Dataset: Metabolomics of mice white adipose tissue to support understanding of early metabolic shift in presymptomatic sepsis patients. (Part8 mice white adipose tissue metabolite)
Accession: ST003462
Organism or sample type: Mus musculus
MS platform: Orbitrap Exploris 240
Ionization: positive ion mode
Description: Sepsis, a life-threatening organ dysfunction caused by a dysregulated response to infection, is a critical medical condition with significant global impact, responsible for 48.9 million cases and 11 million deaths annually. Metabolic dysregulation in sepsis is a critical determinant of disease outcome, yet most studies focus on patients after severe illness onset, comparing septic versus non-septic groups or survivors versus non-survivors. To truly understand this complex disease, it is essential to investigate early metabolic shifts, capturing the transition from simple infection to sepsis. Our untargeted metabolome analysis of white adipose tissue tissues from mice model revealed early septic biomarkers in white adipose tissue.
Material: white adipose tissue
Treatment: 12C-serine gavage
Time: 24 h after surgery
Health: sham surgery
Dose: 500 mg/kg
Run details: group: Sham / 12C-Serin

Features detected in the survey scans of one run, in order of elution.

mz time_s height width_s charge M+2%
209.138 377 4.9e5 3 - -
133.076 377 3.5e5 3 - -
157.086 377 1.3e5 6 - -
246.170 377 3.7e5 3 - -
175.096 377 6.2e4 16 - -
294.861 379 4.5e5 3 3 -
330.212 379 2.4e5 3 - -
122.096 379 1.9e5 4 - -
341.181 379 1.9e5 3 - -
360.238 379 7.4e4 3 - -
263.149 379 6.4e4 3 - -
227.175 379 3.7e5 5 1 -
169.086 379 3.6e5 4 - -
231.170 379 9.8e4 3 - -
145.086 379 6.8e4 4 - -
828.089 379 5.3e4 3 - -
199.144 380 1.5e5 4 - -
187.096 380 1.4e5 4 - -
204.123 380 1.4e5 4 - -
109.065 380 1.3e5 12 - -
165.091 380 1.2e5 10 - -
388.233 380 1.1e5 3 - -
284.170 380 1.0e5 2 - -
267.144 380 1.0e5 5 - -
266.147 380 1.0e5 3 - -
476.307 380 9.5e4 3 - -
556.264 380 7.5e4 3 - -
540.029 380 7.2e4 7 3 -
405.273 380 5.7e4 8 - -
183.102 381 4.8e5 5 1 -
278.186 381 3.6e5 3 - -
152.020 381 9.0e4 4 - -
103.075 381 6.6e4 8 - -
418.265 381 2.9e5 3 - -
239.137 381 2.2e5 4 - -
172.133 381 2.0e5 4 - -
149.023 381 7.4e4 6 - -
112.112 381 6.1e4 3 - -
401.238 381 5.5e4 5 - -
503.325 382 5.7e5 3 1 31
252.166 382 4.2e5 3 2 -
167.107 382 2.2e5 19 - -
156.138 382 2.0e5 3 - -
225.110 382 1.5e5 21 - -
253.227 383 1.3e5 3 - -
287.081 383 1.1e5 3 - -
223.094 383 8.5e4 21 - -
211.094 383 6.3e4 25 - -
253.164 383 5.5e5 3 - -
188.152 383 3.5e5 3 - -
416.212 383 3.4e5 3 - -
416.228 383 2.6e5 3 1 -
283.213 383 1.1e5 3 - -
128.131 383 9.8e4 2 - -
199.097 383 9.0e4 8 - -
175.090 383 7.4e4 62 - -
102.091 384 1.6e5 11 - -
278.233 385 1.7e5 3 - -
419.775 385 1.3e5 3 2 -
211.144 385 1.1e5 4 - -
197.128 385 8.4e4 3 - -
581.380 385 7.7e4 3 - -
237.133 385 6.6e4 3 - -
246.206 385 5.5e4 3 - -
149.074 386 2.6e5 3 - -
301.119 386 1.8e5 3 - -
261.127 386 1.7e5 3 - -
350.207 386 8.5e4 3 - -
358.222 386 3.6e5 3 - -
207.099 386 6.0e4 3 - -
127.075 387 2.0e5 4 - -
129.055 387 1.8e5 3 - -
374.239 387 1.7e5 3 - -
279.135 387 1.5e5 4 - -
101.060 387 1.5e5 5 - -
202.180 388 4.4e5 3 - -
81.070 388 2.2e5 3 - -
270.191 388 1.9e5 3 - -
234.134 388 1.7e5 3 - -
174.112 388 9.1e4 3 - -
188.128 388 8.7e4 4 - -
292.176 388 8.4e4 3 - -
122.060 388 6.7e4 5 - -
125.060 388 5.9e4 14 - -
583.377 388 5.7e5 5 2 -
389.588 388 3.4e5 5 - -
253.164 388 3.3e5 3 - -
156.102 388 3.0e5 3 - -
462.291 388 1.3e5 3 - -
298.097 388 1.2e5 3 - -
139.075 388 9.2e4 21 - -
104.071 388 5.7e4 66 - -
460.239 389 2.2e5 3 - -
328.197 389 2.2e5 3 - -
650.359 389 2.1e5 3 3 -
158.118 389 1.5e5 7 - -
222.149 389 1.4e5 5 - -
141.091 389 1.3e5 14 - -
389.923 389 1.1e5 5 - -
284.170 389 6.3e4 3 - -
243.122 389 6.3e4 7 - -
180.100 390 7.5e4 5 - -
258.170 390 6.8e4 3 - -
179.128 390 1.2e5 7 - -
200.128 390 9.7e4 14 - -
218.139 390 8.1e4 5 - -
217.068 390 5.3e4 34 - -
163.096 391 1.3e5 3 - -
71.049 391 1.0e5 4 - -
191.128 391 8.9e4 6 - -
236.907 391 7.2e4 33 - -
209.165 391 6.3e4 3 - -
414.249 392 3.9e5 4 - -
160.133 392 1.3e5 3 - -
665.290 392 1.3e5 3 - -
154.123 392 2.5e5 3 - -
297.191 392 1.8e5 3 - -
99.044 392 1.7e5 5 - -
172.133 392 1.5e5 3 - -
282.191 392 1.5e5 3 - -
97.065 392 1.2e5 16 - -
98.060 392 9.3e4 3 - -
357.214 392 9.1e4 3 - -
141.102 392 7.8e4 84 - -
114.128 392 6.9e4 3 - -
182.116 392 5.6e4 8 - -
195.088 393 3.0e5 3 - -
418.265 393 2.2e5 3 - -
478.241 393 1.2e5 3 - -
213.073 393 1.1e5 3 - -
245.100 393 1.1e5 66 - -
217.107 393 1.0e5 5 - -
372.202 394 4.5e5 3 - -
253.164 394 2.8e5 3 - -
504.265 394 1.8e5 3 - -
107.085 394 9.9e4 10 - -
197.081 394 9.4e4 3 - -
87.080 394 6.8e4 30 - -
349.217 394 1.1e5 3 - -
302.196 394 6.1e4 5 - -
342.212 394 6.1e4 5 - -
415.254 395 1.2e5 3 - -
116.107 395 6.6e4 53 - -
314.217 396 3.6e5 3 - -
372.223 396 2.1e5 3 - -
177.091 396 1.0e5 4 - -
155.107 396 9.4e4 18 - -
152.071 396 5.2e4 65 - -
490.286 396 5.4e5 3 1 6
230.175 396 8.3e4 3 - -
312.165 396 8.0e4 3 - -
132.102 396 5.6e4 66 - -
432.783 396 5.4e4 5 - -
155.118 396 5.2e4 5 - -
497.480 397 3.0e5 4 2 -
225.160 397 2.4e5 3 - -
331.223 397 6.6e4 3 - -
74.096 398 5.5e5 69 - -
187.096 398 3.6e5 3 - -
283.202 398 3.6e5 3 - -
171.102 398 2.9e5 3 - -
153.091 398 1.5e5 4 - -
111.080 398 1.3e5 3 - -
151.075 398 1.1e5 3 - -
209.078 398 1.0e5 3 - -
204.123 398 9.9e4 3 - -
72.081 398 8.4e4 58 - -
184.133 398 7.0e4 4 - -
83.086 398 6.9e4 30 - -
393.755 399 2.1e5 3 2 -
358.243 399 1.5e5 2 - -
462.291 399 1.4e5 3 - -
118.979 399 8.1e4 87 - -
850.967 400 4.1e5 3 - -
534.312 400 6.1e5 3 - -
151.031 400 5.8e5 3 - -
264.873 400 5.1e5 5 - -
115.053 400 5.1e5 3 - -
128.063 400 4.1e5 3 - -
67.054 400 3.6e5 2 - -
119.959 401 2.8e5 5 - -
483.647 402 4.8e5 5 - -
223.154 402 3.6e5 8 - -
267.180 402 4.1e5 7 - -
165.091 402 2.5e5 4 - -
412.210 403 3.4e5 3 - -
73.065 403 3.3e5 3 - -
148.039 403 1.4e5 3 - -
100.112 403 1.3e5 34 - -
155.154 403 1.3e5 29 - -
207.099 403 1.1e5 4 - -
253.068 403 7.5e4 4 - -
125.060 403 7.4e4 10 - -
134.959 403 5.9e4 10 - -
144.102 403 5.8e4 11 - -
167.107 404 4.4e5 8 - -
393.755 404 3.9e5 3 2 -
143.107 404 2.9e5 13 - -
100.076 404 1.6e5 35 - -
432.280 404 1.4e5 29 - -
129.091 404 1.2e5 3 - -
139.112 404 8.0e4 11 - -
149.096 404 7.6e4 11 - -
175.036 404 6.7e4 10 - -
135.102 404 5.9e4 11 - -
280.139 404 5.6e4 3 - -
306.191 404 4.3e5 3 - -
578.338 404 4.2e5 3 - -
245.100 404 1.6e5 35 - -
194.025 404 1.4e5 3 - -
103.075 404 1.1e5 4 - -
394.270 404 8.2e4 3 - -
331.079 404 8.0e4 5 - -
131.118 404 7.5e4 11 - -
324.165 404 6.9e4 4 - -
70.065 404 6.5e4 10 - -
227.022 404 5.6e4 4 - -
206.154 405 4.9e5 3 - -
123.117 405 4.0e5 3 - -
310.150 405 3.8e5 5 1 -
209.115 405 3.3e5 4 - -
107.085 405 3.0e5 5 - -
169.122 405 2.0e5 3 - -
271.115 405 1.2e5 3 - -
199.058 405 7.8e4 13 - -
298.877 405 6.4e4 25 - -
132.102 405 6.1e4 10 - -
460.275 406 2.7e5 2 - -
117.055 406 1.2e5 7 - -
85.065 406 1.2e5 35 - -
169.134 406 6.8e4 3 - -
233.102 406 4.2e5 5 - -
293.123 406 2.6e5 5 - -
252.159 406 5.8e4 9 - -
402.270 407 2.3e5 3 - -
311.686 407 2.0e5 3 - -
622.364 407 1.6e5 3 - -
187.096 407 1.0e5 26 - -
244.154 407 9.0e4 8 - -
733.125 407 7.6e4 3 - -
253.141 407 6.2e4 9 - -
193.143 408 6.0e5 6 1 -
346.324 408 3.9e5 3 3 -
215.125 408 3.6e5 6 - -
117.091 408 2.8e5 7 - -
139.123 408 8.5e4 3 - -
117.070 408 8.0e4 8 - -
105.070 408 6.9e4 3 - -
91.054 408 5.7e4 6 - -
188.093 408 2.8e5 3 - -
88.022 408 2.2e5 3 - -
311.206 408 1.7e5 4 - -
328.233 408 1.6e5 5 - -
400.218 408 1.0e5 3 - -
127.075 409 1.5e5 21 - -
167.070 409 1.2e5 2 - -
131.052 409 1.1e5 3 - -
283.152 409 5.7e4 5 - -
177.112 409 5.3e4 6 - -
304.696 410 3.1e5 3 - -
143.070 410 2.5e5 3 - -
333.699 410 2.2e5 3 - -
296.183 410 2.0e5 2 - -
504.302 410 2.0e5 3 - -
342.212 410 2.0e5 5 - -
350.217 410 1.7e5 3 - -
666.392 410 8.8e4 4 - -
192.102 410 5.2e4 7 - -
152.107 410 3.2e5 3 - -
125.096 410 2.7e5 14 - -
202.144 410 2.6e5 3 - -
142.123 410 2.3e5 3 - -
135.080 410 1.9e5 3 - -
203.128 410 1.4e5 3 - -
184.133 410 8.5e4 11 - -
97.101 410 8.3e4 7 - -
198.149 410 5.7e4 5 - -
125.032 410 5.2e4 9 - -
153.091 411 3.5e5 5 - -
232.154 411 3.0e5 3 - -
211.133 411 2.7e5 9 - -
214.144 411 2.1e5 3 - -
154.123 411 1.3e5 8 - -
284.207 411 1.3e5 5 - -
446.296 411 1.2e5 3 - -
159.102 411 1.1e5 4 - -
231.123 411 9.8e4 3 - -
182.118 411 8.3e4 5 - -
254.138 411 7.2e4 4 - -
181.085 411 7.1e4 7 - -
151.075 411 6.2e4 11 - -
238.143 412 6.3e4 3 - -
326.709 412 5.3e5 3 - -
109.101 412 4.3e5 9 - -
335.223 412 2.8e5 3 - -
364.225 412 2.6e5 3 - -
187.133 412 1.5e5 5 - -
355.712 412 1.5e5 3 - -
210.089 412 1.2e5 3 - -
287.149 412 1.1e5 33 - -
119.085 412 7.2e4 7 - -
67.054 412 6.4e4 4 - -
163.039 413 4.2e5 3 - -
149.023 413 2.9e5 3 - -
548.328 413 1.7e5 3 - -
255.121 413 1.1e5 7 - -
372.259 414 2.0e5 4 - -
719.057 414 1.1e5 6 - -
241.068 414 5.3e5 3 - -
140.107 414 4.6e5 3 - -
95.085 414 4.2e5 7 - -
386.238 414 2.9e5 3 - -
283.105 414 2.7e5 3 - -
237.170 414 1.6e5 9 - -
112.112 414 1.5e5 3 - -
196.170 414 1.4e5 34 - -
84.044 414 1.3e5 34 - -
115.037 414 1.0e5 33 - -
156.102 414 7.0e4 13 - -
490.322 414 7.0e4 5 - -
234.134 415 6.0e5 3 - -
348.722 415 5.9e5 3 - -
357.236 415 5.0e5 3 - -
239.089 415 3.3e5 3 - -
155.070 415 2.4e5 6 - -
111.044 415 1.3e5 4 - -
127.112 415 8.8e4 13 - -
90.091 416 8.5e4 32 - -
213.160 416 8.4e4 25 - -
313.310 416 8.0e4 30 - -
114.066 416 6.5e4 18 - -
73.969 416 6.2e4 23 - -
169.086 416 2.4e5 35 - -
298.163 416 2.3e5 3 - -
214.144 416 1.0e5 7 - -
227.175 417 4.9e5 3 - -
294.179 417 4.5e5 3 - -
370.736 417 3.8e5 3 - -
740.465 417 3.2e5 2 1 -
272.197 417 3.1e5 3 - -
662.855 417 2.7e5 3 1 -
87.044 417 2.2e5 4 - -
201.112 417 1.6e5 3 - -
177.112 417 1.3e5 3 - -
109.065 417 1.1e5 33 - -
159.102 417 8.3e4 9 - -
115.075 418 3.8e5 3 - -
182.190 418 3.2e5 3 - -
199.095 418 1.6e5 7 - -
636.380 418 1.2e5 3 - -
111.080 418 1.0e5 33 - -
139.075 418 9.5e4 32 - -
223.094 418 7.1e4 11 - -
198.149 418 7.0e4 9 - -
453.344 418 4.3e5 3 - -
231.135 418 3.2e5 3 - -
430.265 418 2.1e5 3 - -
933.404 418 1.9e5 3 - -
151.075 418 1.1e5 10 - -
215.093 418 1.0e5 34 - -
263.889 418 1.0e5 34 - -
213.146 418 1.0e5 3 - -
260.186 418 8.6e4 3 - -
89.071 418 8.1e4 31 - -
103.050 418 7.0e4 7 - -
156.102 418 6.8e4 9 - -
520.333 418 6.4e4 11 - -
179.070 419 3.3e5 3 - -
392.749 419 2.4e5 3 - -
105.033 419 1.9e5 3 - -
933.287 419 1.7e5 3 - -
933.583 419 1.2e5 3 - -
244.154 419 5.5e4 8 - -
763.324 420 1.8e5 3 - -
281.196 420 1.5e5 7 - -
277.128 420 4.0e5 3 - -
763.402 420 3.4e5 3 - -
252.207 420 3.3e5 3 - -
299.110 420 2.8e5 3 - -
426.212 420 2.3e5 3 - -
826.936 420 2.3e5 3 - -
826.851 420 2.0e5 3 - -
763.555 420 1.9e5 4 - -
826.769 420 1.8e5 3 3 -
902.019 420 1.6e5 3 - -
763.248 420 1.6e5 3 - -
828.515 420 9.4e4 3 - -
460.312 420 8.1e4 3 - -
173.081 420 6.0e4 5 - -
219.123 421 4.1e5 3 - -
195.099 421 3.2e5 3 - -
227.212 421 3.0e5 3 - -
240.121 421 1.7e5 3 - -
826.687 421 1.1e5 3 3 -
175.096 421 1.1e5 5 - -
117.070 421 1.0e5 3 - -
535.345 421 9.9e4 6 2 -
189.112 421 8.8e4 3 - -
116.107 422 2.7e5 4 - -
209.041 422 2.2e5 3 - -
